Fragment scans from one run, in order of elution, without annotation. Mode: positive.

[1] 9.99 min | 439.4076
LARGE [over 25%]: [437.2396 437.4012 439.4078]
SMALL [up to 25%]: [80.9724 87.0441 98.9842 100.9890 119.0850 139.0739 142.0806 167.0780 185.1408 219.1805 352.4278 398.1746 400.2911 407.0355 425.3120 436.3896 437.1210 437.1956]

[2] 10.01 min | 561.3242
LARGE [over 25%]: [264.2697 546.5228 559.3802 561.3261]
SMALL [up to 25%]: [97.1019 121.1034 125.0855 136.1145 227.1956 252.2658 253.2687 262.2534 264.1792 265.2758 272.1372 281.2935 282.2772 283.2858 357.1870 358.9569 412.2779 415.2303 437.2078 445.2401 473.2672 513.8171 515.3200 516.5032 521.1140 528.5189 533.3427 541.5425 547.5239 557.6663 559.4504 559.5146]

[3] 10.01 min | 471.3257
LARGE [over 25%]: [471.3297]
SMALL [up to 25%]: [81.0690 84.0802 119.0852 154.1262 162.1258 166.0930 175.1475 194.1135 287.1137 319.7350 428.3968 430.4083 438.4028 445.2825 447.4048 468.3552 468.4210 469.2608 469.3264 469.4228 469.4656]

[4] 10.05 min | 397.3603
LARGE [over 25%]: [397.3582]
SMALL [up to 25%]: [133.1021 162.9957 173.1097 174.1142 181.0750 187.1240 188.1265 256.1359 257.1039 299.1496 317.1553 322.3080 353.2389 355.2958 380.3192 382.3330 382.4062 383.3404 395.2171 395.3515]

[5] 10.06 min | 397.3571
LARGE [over 25%]: [397.3617]
SMALL [up to 25%]: [117.0596 160.1029 174.1149 186.1133 186.2005 187.1219 188.1211 199.1268 200.1337 221.1465 239.1415 242.1781 267.1385 305.3008 324.3232 335.1500 336.2956 350.2773 350.8067 353.2370 383.3667 395.2288 395.3191]

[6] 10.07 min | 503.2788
LARGE [over 25%]: [501.3338 503.2809]
SMALL [up to 25%]: [240.2768 255.1876 264.1997 295.1841 323.2166 341.1928 381.4009 400.2392 443.3309 457.2785 458.2746 458.3030 460.4899 468.4246 475.2821 488.4803 500.3672 500.4209 500.7449 501.2694 501.4313]

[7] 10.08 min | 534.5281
LARGE [over 25%]: [264.2708 282.2736 531.3171 531.3917 534.5213]
SMALL [up to 25%]: [101.0731 121.1033 187.1094 204.0918 227.2100 229.8085 250.0889 265.2753 266.2705 279.2823 283.2836 290.2598 308.8079 318.7979 324.2654 326.8299 328.9981 462.3337 463.2614 487.3320 487.8096 488.4508 504.5020 515.4566 516.5240 517.5270 531.5622 532.3165 532.3871 532.4626 532.5167]

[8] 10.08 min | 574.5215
LARGE [over 25%]: [574.5190]
SMALL [up to 25%]: [160.9845 223.1562 228.0246 286.1412 315.1818 391.2980 416.2826 428.2666 431.2224 432.3568 442.9221 490.0184 501.4663 508.4410 513.3883 517.4355 528.3682 531.4787 543.3951 551.5267 560.5305 571.4318 571.5558 572.0314 572.4163 572.4662 572.5136]

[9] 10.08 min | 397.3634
LARGE [over 25%]: [187.1237]
SMALL [up to 25%]: [95.0891 137.1337 173.1084 188.1261 199.1225 201.1377 217.1921 227.1541 380.2780 382.2974 383.3607 395.1941]

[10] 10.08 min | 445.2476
LARGE [over 25%]: [137.0655 165.0601 204.1628 226.1192 234.1013 307.2907 341.1963 377.1823 399.1904 399.2321 442.2637 442.4087 443.2527 443.2977 443.3384]
SMALL [up to 25%]: [177.0921 226.8026 376.2163 400.2366 417.2303 429.0868 430.2300 442.3071 443.4026]

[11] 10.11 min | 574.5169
LARGE [over 25%]: [574.5140]
SMALL [up to 25%]: [121.0983 232.9727 250.2617 255.1583 255.2895 290.2796 292.2872 295.7390 368.2357 405.2836 410.3586 413.2433 425.1865 514.3953 527.3622 533.0832 541.4784 560.5248 563.3390 565.7769 571.4289 572.3684 572.4178 572.5052 572.5406]

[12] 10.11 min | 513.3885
LARGE [over 25%]: [147.0407 513.3856]
SMALL [up to 25%]: [113.0975 128.0742 139.1504 165.0521 218.8703 222.1459 229.2293 264.2719 284.2650 302.6870 379.2903 411.3055 420.1082 445.2460 448.4084 481.2685 482.2557 510.4028 510.4582 510.5125 511.0276 511.2845 511.3843 511.4287 511.8383]

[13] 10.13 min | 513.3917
LARGE [over 25%]: [147.0414 177.9599 210.1508 283.1868 372.3264 510.4204 511.2546 511.4430]
SMALL [up to 25%]: [142.0287 145.1041 207.2115 227.1944 251.2454 257.2601 264.2706 284.2685 344.0932 399.2959 406.1786 411.3059 421.3255 447.4230 467.4282 469.3157 469.3539 480.2568 489.8067 510.3670 511.3558]

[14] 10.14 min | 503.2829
LARGE [over 25%]: [503.2812]
SMALL [up to 25%]: [183.1077 245.0198 283.1405 300.2169 344.1692 344.2011 371.1828 392.3271 400.2391 411.2724 437.1889 445.2373 457.2836 499.1983 500.2072 500.4378 501.3225 501.3612]

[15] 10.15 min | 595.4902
LARGE [over 25%]: [595.4879]
SMALL [up to 25%]: [114.0991 127.1110 156.9469 185.1517 187.1324 204.9761 278.1939 285.2847 299.0576 303.1317 309.9670 311.2903 313.9750 327.3363 338.3469 371.2271 388.2636 444.2034 509.2787 524.9446 578.3416 581.4243 587.0092 592.5286 593.3190 593.3611 593.4022 593.5128]

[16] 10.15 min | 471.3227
LARGE [over 25%]: [153.9973 185.1339 201.0669 283.1679 295.2316 325.0812 342.2274 355.2654 395.3805 425.2798 468.3543 468.4182 469.2273 469.3145 469.3709 469.3972]

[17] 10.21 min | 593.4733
LARGE [over 25%]: [593.4731]
SMALL [up to 25%]: [80.9463 155.1474 168.0342 190.1138 206.1062 227.1148 236.1697 250.0317 264.2655 265.2261 265.2608 282.2794 285.0089 303.2175 311.2972 325.3216 339.3184 344.2730 407.4413 450.3354 514.5030 525.3141 555.4163 574.4158 574.4642 574.5187 575.5679 589.6730 590.3881 590.4312 590.5317 591.3231 591.3730 591.4306 591.5089]

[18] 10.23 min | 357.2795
LARGE [over 25%]: [357.2819]
SMALL [up to 25%]: [95.0841 102.0914 121.1046 123.1177 133.1087 135.1159 136.1213 145.0533 147.0788 149.1335 159.0772 159.1137 161.1307 175.1479 177.0936 185.1375 195.1348 207.1416 211.1450 215.1787 217.1981 225.1668 229.1670 236.1659 261.1881 274.7064 289.2277 301.2109 322.2620 339.2269 339.2847 341.2882 355.1710 355.2050 355.2378]

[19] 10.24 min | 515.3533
LARGE [over 25%]: [513.3869 515.3516]
SMALL [up to 25%]: [119.0113 128.0700 153.1261 176.1474 235.2114 255.1554 256.2644 259.1498 265.1740 284.8304 363.2576 366.0841 417.3633 469.3459 472.2372 474.2847 478.4651 496.7971 501.3748 512.3809 512.4159 512.4976 513.4635]

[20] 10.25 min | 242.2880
LARGE [over 25%]: [242.2849]
SMALL [up to 25%]: [85.0855 85.1021 142.1496]

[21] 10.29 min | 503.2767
LARGE [over 25%]: [503.2820]
SMALL [up to 25%]: [93.0340 111.1158 151.0892 227.1933 243.2070 255.1564 343.1750 343.3186 357.1924 400.2504 422.2423 443.3293 454.3819 457.2781 458.2803 461.2271 476.4914 500.3750 500.4931 501.2895 501.3248 501.3753 501.4455 501.5082]

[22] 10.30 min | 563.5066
LARGE [over 25%]: [561.3220]
SMALL [up to 25%]: [97.1032 111.0813 111.1210 121.1014 135.1126 137.0970 153.1219 163.1297 179.1837 183.1440 193.1591 211.2280 245.2272 247.2403 263.2378 264.2418 265.2547 281.2569 282.2775 283.2740 284.2953 300.2958 302.3102 310.3130 311.3160 328.3297 457.2882 458.2853 479.3269 515.3274 548.4976 548.5384 549.5487 560.3837 561.5106]

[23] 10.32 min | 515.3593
LARGE [over 25%]: [515.3524]
SMALL [up to 25%]: [228.8391 253.2742 256.2664 280.8437 327.1913 354.8209 371.2396 436.9715 447.9909 453.3634 473.3832 512.2881 512.5179 513.1800 513.3696]

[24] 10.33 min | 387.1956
LARGE [over 25%]: [387.1976]
SMALL [up to 25%]: [149.1401 160.0993 295.1900 341.1957 342.1998 371.2336 385.1415 385.2271 385.2639 385.3052]

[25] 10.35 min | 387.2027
LARGE [over 25%]: [387.1997]
SMALL [up to 25%]: [185.1324 187.1212 221.1351 316.1819 341.1928 371.3726 385.2239 385.2641 385.3583]

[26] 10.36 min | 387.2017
LARGE [over 25%]: [387.1974]
SMALL [up to 25%]: [89.0606 147.1204 173.1099 174.1114 178.1579 335.0811 341.2000 342.1963 368.0602 371.2326 372.3715 385.2565]

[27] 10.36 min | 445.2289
LARGE [over 25%]: [84.0822 153.1236 165.0909 180.0609 187.0390 278.1777 331.2085 341.1949 388.2454 399.2365 400.2440 401.2418 401.3372 443.2881 443.3377]
SMALL [up to 25%]: [443.2090]

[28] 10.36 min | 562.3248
LARGE [over 25%]: [282.2793 515.3204 559.3792 559.5108 560.3845 560.5162 562.3259]
SMALL [up to 25%]: [93.0711 111.0813 111.1244 133.0989 135.1156 140.0442 165.0976 175.0481 223.2100 238.2513 242.2883 245.1011 278.2867 281.2409 281.2925 284.3044 308.2888 311.3104 353.2350 358.2112 432.4182 457.9755 469.3081 527.2090 533.3331 547.3316 548.5404 559.2999 560.3301]

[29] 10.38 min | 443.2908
LARGE [over 25%]: [79.0562 84.0809 87.0403 177.1609 180.0619 191.1487 260.0529 370.1815 399.2264 418.9963 440.4147 441.2963]

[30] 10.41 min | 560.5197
LARGE [over 25%]: [560.5231]
SMALL [up to 25%]: [86.9374 97.1007 151.1172 181.1590 211.1686 251.8361 264.2646 271.2804 283.2808 286.3039 299.3022 358.3338 418.3545 457.2826 494.7227 511.0789 515.2526 515.3262 515.4308 516.3282 517.3278 533.4442 538.5449 552.2916 555.7996 557.4016 557.5760 558.2648 558.4957 558.7391]

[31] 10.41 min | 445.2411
LARGE [over 25%]: [445.2390]
SMALL [up to 25%]: [165.0928 242.0273 255.1578 278.1013 341.1786 342.1989 360.3520 364.3282 385.1696 399.2356 400.2429 401.2469 418.3700 442.3795 442.4492 443.2440 443.2933 443.3387]

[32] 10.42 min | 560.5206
LARGE [over 25%]: [560.5212]
SMALL [up to 25%]: [117.0915 133.1020 226.1183 254.8907 257.2729 262.2524 267.9459 324.3122 395.2165 409.2248 469.3066 470.3170 471.4710 479.3186 479.3639 509.3828 515.3061 516.3365 519.5746 525.5392 539.5548 541.4801 544.4846 553.4206 557.3231 557.4658 557.5726 558.3442 558.3948 558.5114 558.5544 558.6010 558.8120]

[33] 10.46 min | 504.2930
LARGE [over 25%]: [103.1187 116.0682 135.1123 219.2212 227.2024 238.1506 252.2633 256.2666 311.2976 367.2058 399.2415 456.3632 457.2693 501.3429 501.3807 502.3618 502.3850 502.4619]
SMALL [up to 25%]: [501.2843]

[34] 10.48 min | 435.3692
LARGE [over 25%]: [98.9844]
SMALL [up to 25%]: [107.0848 116.9969 120.1117 241.2139 267.1743 268.1732 282.2211 374.3358 435.3693]

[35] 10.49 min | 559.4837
LARGE [over 25%]: [87.0449 93.0551 97.0667 137.1313 199.1528 202.1174 205.1037 235.2043 243.2898 271.1524 312.2327 337.2274 352.3574 359.6720 411.2761 419.2357 433.7655 443.4655 457.2818 469.2962 505.2664 515.3536 516.3085 527.4775 541.3408 542.4774 556.3721 556.9318 557.3845 557.4396 557.5968]

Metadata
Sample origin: Homo sapiens
MS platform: maXis
Preparation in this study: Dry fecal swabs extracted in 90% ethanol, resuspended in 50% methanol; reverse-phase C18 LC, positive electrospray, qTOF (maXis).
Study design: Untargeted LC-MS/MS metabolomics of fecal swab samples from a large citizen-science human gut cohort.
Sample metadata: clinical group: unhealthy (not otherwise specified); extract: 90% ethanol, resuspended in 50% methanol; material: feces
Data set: AmericanGut3K dataset
